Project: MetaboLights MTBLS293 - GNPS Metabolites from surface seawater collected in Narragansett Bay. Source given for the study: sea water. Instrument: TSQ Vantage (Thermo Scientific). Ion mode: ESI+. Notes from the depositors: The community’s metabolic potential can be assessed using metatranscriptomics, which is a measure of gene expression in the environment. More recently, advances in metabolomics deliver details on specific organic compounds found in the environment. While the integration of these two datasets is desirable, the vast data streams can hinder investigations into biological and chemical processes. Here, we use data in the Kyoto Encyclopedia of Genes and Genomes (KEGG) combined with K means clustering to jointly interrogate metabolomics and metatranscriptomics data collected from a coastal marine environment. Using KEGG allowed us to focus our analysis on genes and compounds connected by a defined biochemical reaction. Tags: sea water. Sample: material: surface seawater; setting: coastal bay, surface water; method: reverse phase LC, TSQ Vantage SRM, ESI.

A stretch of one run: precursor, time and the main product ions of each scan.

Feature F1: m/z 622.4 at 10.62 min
```
	(195.2, 3%)
	(324.4, 7%)
	(336.1, 8%)
	(366.9, 3%)
	(412.1, 5%)
	(434.7, 4%)
	(447.5, 3%)
	(455.6, 7%)
	(474.3, 4%)
	(509.1, 5%)
	(517.3, 16%)
	(518.2, 7%)
	(521.6, 4%)
	(558.8, 6%)
	(587.0, 5%)
	(588.3, 20%)
	(605.2, 48%)
	(606.1, 100%)
```

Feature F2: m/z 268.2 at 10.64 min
```
	(95.1, 7%)
	(135.9, 20%)
	(144.0, 10%)
	(156.5, 4%)
	(178.0, 4%)
	(179.9, 12%)
	(184.9, 10%)
	(195.0, 6%)
	(208.0, 4%)
	(212.1, 4%)
	(222.7, 63%)
	(226.9, 62%)
	(232.1, 4%)
	(250.2, 26%)
	(251.0, 100%)
	(253.2, 14%)
	(259.7, 25%)
	(268.2, 10%)
```

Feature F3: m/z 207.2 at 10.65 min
```
	(73.0, 32%)
	(84.8, 3%)
	(101.0, 3%)
	(104.9, 3%)
	(115.0, 3%)
	(116.9, 16%)
	(123.0, 4%)
	(130.9, 100%)
	(147.2, 6%)
	(149.0, 5%)
	(163.1, 2%)
	(165.1, 7%)
	(175.0, 11%)
	(182.8, 5%)
	(186.5, 2%)
	(189.1, 49%)
	(191.0, 2%)
	(207.2, 9%)
```

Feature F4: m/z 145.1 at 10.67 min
```
	(71.0, 7%)
	(72.1, 5%)
	(85.1, 3%)
	(85.8, 5%)
	(87.1, 3%)
	(98.9, 6%)
	(103.1, 14%)
	(103.9, 100%)
	(107.5, 12%)
	(108.9, 25%)
	(116.0, 20%)
	(121.9, 5%)
	(123.9, 6%)
	(124.6, 35%)
	(127.0, 19%)
	(136.2, 11%)
	(138.5, 11%)
	(145.1, 37%)
```

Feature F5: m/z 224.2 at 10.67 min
```
	(93.0, 3%)
	(121.0, 6%)
	(164.1, 13%)
	(165.1, 49%)
	(168.0, 5%)
	(178.0, 16%)
	(178.5, 4%)
	(179.1, 6%)
	(180.1, 5%)
	(182.0, 5%)
	(182.9, 51%)
	(196.1, 6%)
	(206.0, 12%)
	(207.0, 100%)
	(211.1, 5%)
	(212.1, 3%)
	(215.2, 10%)
	(224.2, 7%)
```

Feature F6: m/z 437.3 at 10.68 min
```
	(145.1, 2%)
	(148.9, 3%)
	(300.1, 2%)
	(311.4, 2%)
	(317.2, 4%)
	(323.0, 2%)
	(390.3, 4%)
	(390.9, 23%)
	(392.0, 100%)
	(419.0, 14%)
	(421.9, 2%)
	(437.5, 2%)
```

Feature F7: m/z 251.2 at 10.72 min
```
	(101.0, 4%)
	(115.0, 10%)
	(116.9, 100%)
	(134.9, 12%)
	(174.4, 3%)
	(174.9, 72%)
	(190.9, 3%)
	(193.0, 16%)
	(209.1, 2%)
	(215.1, 2%)
	(232.5, 3%)
	(233.1, 28%)
	(251.2, 4%)
```

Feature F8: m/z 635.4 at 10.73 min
```
	(221.1, 97%)
	(223.1, 29%)
	(263.2, 17%)
	(265.1, 44%)
	(283.0, 26%)
	(303.0, 18%)
	(353.0, 60%)
	(389.3, 29%)
	(433.6, 18%)
	(485.1, 35%)
	(503.4, 33%)
	(511.8, 33%)
	(547.5, 48%)
	(567.6, 100%)
	(573.3, 26%)
	(591.0, 86%)
	(591.6, 59%)
	(604.9, 31%)
```

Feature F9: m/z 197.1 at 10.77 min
```
	(107.0, 4%)
	(133.0, 2%)
	(135.0, 57%)
	(161.1, 13%)
	(179.0, 100%)
```

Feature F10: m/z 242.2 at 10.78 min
```
	(96.1, 12%)
	(135.9, 9%)
	(144.0, 8%)
	(145.2, 8%)
	(149.1, 11%)
	(159.8, 8%)
	(168.0, 13%)
	(186.1, 75%)
	(196.4, 24%)
	(197.1, 47%)
	(199.2, 15%)
	(201.0, 50%)
	(205.9, 20%)
	(207.3, 30%)
	(214.0, 18%)
	(224.1, 100%)
	(225.2, 56%)
	(242.2, 67%)
```

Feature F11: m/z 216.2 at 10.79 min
```
	(171.1, 4%)
	(174.9, 9%)
	(197.9, 100%)
	(199.1, 15%)
	(203.9, 3%)
	(215.9, 28%)
```

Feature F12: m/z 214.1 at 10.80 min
```
	(87.9, 2%)
	(110.1, 3%)
	(134.3, 3%)
	(137.6, 5%)
	(158.0, 19%)
	(164.1, 4%)
	(169.0, 3%)
	(170.1, 3%)
	(171.1, 5%)
	(172.1, 6%)
	(172.9, 32%)
	(186.1, 10%)
	(193.2, 6%)
	(196.0, 18%)
	(197.1, 100%)
	(201.8, 5%)
	(202.4, 4%)
	(214.1, 18%)
```

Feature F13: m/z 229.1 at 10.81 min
```
	(83.1, 3%)
	(109.2, 3%)
	(125.1, 4%)
	(128.9, 8%)
	(141.2, 3%)
	(147.1, 4%)
	(151.0, 6%)
	(153.2, 6%)
	(173.0, 6%)
	(183.1, 23%)
	(184.1, 4%)
	(187.0, 11%)
	(187.8, 33%)
	(193.1, 10%)
	(197.1, 7%)
	(208.0, 13%)
	(211.1, 69%)
	(229.0, 100%)
```

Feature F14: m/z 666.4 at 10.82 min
```
	(235.1, 8%)
	(295.0, 8%)
	(411.2, 13%)
	(454.9, 5%)
	(473.2, 7%)
	(501.2, 4%)
	(502.4, 5%)
	(547.3, 5%)
	(549.1, 7%)
	(550.3, 6%)
	(605.3, 6%)
	(630.5, 6%)
	(631.2, 9%)
	(635.2, 4%)
	(648.2, 26%)
	(649.1, 100%)
	(649.6, 6%)
	(657.2, 9%)
```

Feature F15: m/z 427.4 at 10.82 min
```
	(129.0, 26%)
	(147.1, 10%)
	(149.1, 4%)
	(177.0, 4%)
	(251.3, 5%)
	(254.1, 3%)
	(269.0, 100%)
	(287.1, 41%)
	(321.2, 2%)
	(328.1, 12%)
	(359.2, 3%)
	(368.4, 3%)
	(381.2, 5%)
	(386.1, 6%)
	(392.1, 3%)
	(409.1, 21%)
	(410.3, 8%)
	(417.7, 5%)
```

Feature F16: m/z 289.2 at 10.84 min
```
	(144.8, 62%)
	(151.2, 10%)
	(191.9, 21%)
	(221.2, 10%)
	(225.8, 10%)
	(228.2, 16%)
	(243.0, 31%)
	(244.2, 40%)
	(245.1, 12%)
	(247.8, 100%)
	(253.0, 17%)
	(255.2, 9%)
	(257.0, 14%)
	(264.6, 20%)
	(270.8, 21%)
	(271.3, 47%)
	(271.9, 8%)
	(289.3, 9%)
```

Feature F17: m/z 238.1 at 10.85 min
```
	(103.9, 15%)
	(107.9, 8%)
	(117.2, 11%)
	(119.1, 7%)
	(123.2, 18%)
	(145.8, 15%)
	(149.1, 21%)
	(158.0, 18%)
	(164.0, 8%)
	(175.0, 24%)
	(193.2, 43%)
	(195.3, 14%)
	(196.2, 13%)
	(197.0, 100%)
	(207.1, 46%)
	(219.9, 36%)
	(221.0, 60%)
	(238.2, 24%)
```

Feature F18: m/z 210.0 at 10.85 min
```
	(127.0, 100%)
	(128.2, 9%)
	(149.2, 12%)
	(151.0, 13%)
	(152.0, 11%)
	(154.0, 8%)
	(164.1, 11%)
	(167.1, 7%)
	(167.8, 14%)
	(168.9, 81%)
	(181.2, 12%)
	(187.1, 10%)
	(189.1, 10%)
	(191.0, 17%)
	(192.2, 15%)
	(193.0, 12%)
	(194.1, 25%)
	(210.2, 38%)
```

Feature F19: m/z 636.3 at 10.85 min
```
	(278.9, 13%)
	(323.2, 13%)
	(367.6, 11%)
	(380.6, 10%)
	(441.6, 10%)
	(454.8, 12%)
	(474.0, 5%)
	(483.4, 12%)
	(568.0, 10%)
	(573.4, 12%)
	(583.2, 12%)
	(586.2, 5%)
	(591.5, 12%)
	(594.4, 19%)
	(600.8, 7%)
	(615.8, 9%)
	(618.3, 71%)
	(619.2, 100%)
```

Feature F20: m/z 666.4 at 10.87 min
```
	(235.3, 6%)
	(279.2, 4%)
	(312.1, 5%)
	(327.5, 7%)
	(442.1, 12%)
	(449.2, 4%)
	(458.1, 5%)
	(486.0, 5%)
	(500.5, 5%)
	(543.3, 6%)
	(548.8, 8%)
	(552.2, 9%)
	(599.1, 4%)
	(630.7, 14%)
	(632.5, 4%)
	(637.3, 4%)
	(649.2, 90%)
	(650.3, 100%)
```

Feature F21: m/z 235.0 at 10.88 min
```
	(129.0, 10%)
	(145.1, 3%)
	(163.0, 2%)
	(169.8, 2%)
	(179.2, 55%)
	(189.2, 6%)
	(194.0, 41%)
	(199.1, 2%)
	(206.9, 3%)
	(211.8, 5%)
	(217.2, 2%)
	(217.9, 100%)
	(235.3, 4%)
```

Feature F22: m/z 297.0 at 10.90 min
```
	(105.1, 6%)
	(133.1, 10%)
	(173.8, 7%)
	(182.1, 6%)
	(207.2, 7%)
	(208.8, 6%)
	(225.1, 11%)
	(242.9, 7%)
	(246.2, 6%)
	(251.2, 89%)
	(255.0, 6%)
	(255.9, 70%)
	(261.2, 11%)
	(264.8, 6%)
	(272.7, 10%)
	(278.0, 12%)
	(279.0, 100%)
	(280.1, 6%)
```

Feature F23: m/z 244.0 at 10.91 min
```
	(107.0, 13%)
	(123.2, 5%)
	(135.3, 13%)
	(136.1, 7%)
	(156.9, 8%)
	(159.1, 12%)
	(181.2, 5%)
	(198.2, 100%)
	(199.2, 89%)
	(203.0, 24%)
	(207.2, 9%)
	(210.5, 14%)
	(212.1, 7%)
	(222.2, 10%)
	(225.2, 9%)
	(226.0, 87%)
	(226.9, 81%)
	(244.1, 49%)
```

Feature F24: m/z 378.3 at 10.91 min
```
	(145.0, 31%)
	(186.4, 5%)
	(195.1, 5%)
	(217.0, 9%)
	(219.1, 9%)
	(244.9, 4%)
	(265.2, 4%)
	(288.7, 4%)
	(289.2, 12%)
	(306.3, 11%)
	(307.0, 5%)
	(312.7, 10%)
	(324.2, 7%)
	(340.2, 13%)
	(342.9, 16%)
	(360.0, 19%)
	(361.0, 100%)
	(369.4, 7%)
```

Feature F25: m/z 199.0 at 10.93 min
```
	(68.9, 34%)
	(72.0, 15%)
	(78.9, 18%)
	(80.9, 35%)
	(83.0, 71%)
	(92.9, 29%)
	(95.0, 26%)
	(97.0, 79%)
	(100.0, 22%)
	(107.0, 39%)
	(110.9, 34%)
	(114.0, 22%)
	(121.0, 35%)
	(125.1, 15%)
	(128.1, 14%)
	(157.9, 67%)
	(181.1, 26%)
	(199.2, 100%)
```

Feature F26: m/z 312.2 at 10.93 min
```
	(94.1, 6%)
	(199.3, 7%)
	(207.1, 6%)
	(240.7, 6%)
	(252.2, 12%)
	(266.0, 7%)
	(266.9, 29%)
	(269.1, 8%)
	(270.2, 8%)
	(271.0, 22%)
	(271.6, 16%)
	(276.0, 28%)
	(276.9, 19%)
	(294.0, 45%)
	(294.7, 28%)
	(295.3, 100%)
	(303.1, 14%)
	(312.2, 34%)
```

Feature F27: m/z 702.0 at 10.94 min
```
	(265.2, 31%)
	(338.9, 13%)
	(544.2, 51%)
	(547.2, 24%)
	(578.9, 23%)
	(587.5, 19%)
	(635.2, 9%)
	(636.4, 7%)
	(641.7, 10%)
	(642.5, 25%)
	(646.6, 14%)
	(648.5, 11%)
	(658.2, 23%)
	(665.8, 43%)
	(678.7, 85%)
	(684.0, 100%)
```

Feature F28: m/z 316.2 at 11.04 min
```
	(217.1, 2%)
	(228.3, 2%)
	(242.1, 7%)
	(253.3, 2%)
	(270.3, 7%)
	(275.0, 5%)
	(281.1, 13%)
	(298.3, 6%)
	(299.0, 100%)
	(307.2, 5%)
	(316.3, 6%)
```

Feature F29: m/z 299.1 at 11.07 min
```
	(107.1, 2%)
	(129.0, 7%)
	(135.1, 13%)
	(146.9, 13%)
	(164.9, 100%)
	(173.1, 5%)
	(203.1, 2%)
	(258.0, 2%)
	(263.1, 2%)
	(281.1, 11%)
```

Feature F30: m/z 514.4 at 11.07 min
```
	(175.2, 3%)
	(216.9, 4%)
	(269.0, 18%)
	(336.9, 5%)
	(356.2, 13%)
	(365.3, 42%)
	(370.1, 15%)
	(399.2, 10%)
	(454.2, 4%)
	(471.1, 12%)
	(473.9, 4%)
	(479.1, 100%)
	(480.4, 44%)
	(485.2, 18%)
	(497.1, 41%)
	(505.7, 3%)
```
